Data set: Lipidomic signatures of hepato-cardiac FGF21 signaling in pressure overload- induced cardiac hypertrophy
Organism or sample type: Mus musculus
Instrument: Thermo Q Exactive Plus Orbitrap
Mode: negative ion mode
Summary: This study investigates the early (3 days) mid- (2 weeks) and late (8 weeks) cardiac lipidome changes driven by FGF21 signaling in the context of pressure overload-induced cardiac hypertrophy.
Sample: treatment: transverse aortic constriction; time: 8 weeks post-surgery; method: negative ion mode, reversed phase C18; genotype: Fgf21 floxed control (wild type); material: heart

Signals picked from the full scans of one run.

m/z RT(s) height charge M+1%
210.848 317 1.8e5 - -
854.495 317 1.6e5 1 60
726.645 317 1.4e5 - -
214.851 317 1.2e5 - -
808.551 317 1.0e5 1 75
579.028 317 8.7e4 - -
437.023 317 7.8e4 - -
465.018 317 7.8e4 - -
474.286 317 7.7e4 - -
481.013 317 7.7e4 - -
319.002 317 7.6e4 - -
300.992 317 7.4e4 - -
756.498 317 7.0e4 - -
253.119 317 6.9e4 - -
563.016 317 6.9e4 - -
349.013 317 6.8e4 - -
527.035 317 6.5e4 - -
181.856 317 6.4e4 - -
637.033 317 5.9e4 - -
867.551 318 1.1e5 - -
659.036 318 6.8e4 - -
187.097 318 6.3e4 - -
251.011 318 6.2e4 - -
795.518 319 1.3e5 1 42
455.014 319 7.7e4 - -
209.003 319 7.5e4 - -
208.848 319 7.3e4 - -
224.995 319 7.1e4 - -
413.006 319 7.1e4 - -
629.025 319 6.4e4 - -
224.998 319 6.4e4 - -
883.535 319 3.6e5 1 51
762.601 319 2.0e5 - -
839.619 319 1.6e5 1 67
834.567 319 1.6e5 - -
221.129 319 1.3e5 - -
964.538 319 9.0e4 - -
230.988 319 7.0e4 - -
206.988 319 6.5e4 - -
591.048 319 6.2e4 - -
655.041 319 6.0e4 - -
840.533 319 5.9e4 - -
744.498 320 1.6e5 - -
387.027 320 9.5e4 - -
451.039 320 7.9e4 - -
415.021 320 7.5e4 - -
561.037 320 7.2e4 - -
417.017 320 6.9e4 - -
533.043 320 6.7e4 - -
399.027 320 6.4e4 - -
998.492 320 6.3e4 - -
453.018 320 6.1e4 - -
295.001 320 6.0e4 - -
999.491 321 8.8e4 1 65
230.988 321 7.3e4 - -
199.850 322 2.4e5 - -
305.023 322 7.6e4 - -
315.008 322 5.9e4 - -
823.625 323 6.4e4 - -
164.894 324 3.2e5 - -
844.596 324 2.4e5 - -
784.515 324 6.1e4 - -
778.570 325 3.2e5 1 45
198.903 325 8.9e4 - -
835.570 325 8.1e4 - -
199.850 326 3.2e5 - -
244.897 326 2.4e5 - -
245.895 326 2.2e5 - -
845.429 326 1.9e5 1 57
248.826 326 1.8e5 - -
892.548 326 1.7e5 1 53
333.857 326 1.6e5 - -
243.906 326 1.4e5 - -
732.565 326 1.2e5 - -
216.853 326 1.2e5 - -
795.560 326 9.8e4 - -
332.856 326 9.0e4 - -
240.911 326 7.8e4 - -
607.059 326 6.2e4 - -
176.071 326 6.0e4 - -
334.856 327 2.0e5 - -
258.901 327 1.8e5 - -
776.525 327 1.5e5 1 56
243.953 327 8.7e4 - -
217.878 327 5.9e4 - -
790.540 329 3.4e5 1 45
229.009 329 8.2e4 - -
399.010 329 8.0e4 - -
251.140 329 8.0e4 - -
369.036 329 7.1e4 - -
866.592 329 6.8e4 - -
308.998 329 6.8e4 - -
513.019 329 6.4e4 - -
593.044 330 6.1e4 - -
941.541 331 1.1e5 - -
766.540 331 2.4e5 1 60
816.534 331 1.1e5 1 54
894.549 331 9.9e4 1 56
747.611 331 9.0e4 - -
423.008 331 7.2e4 - -
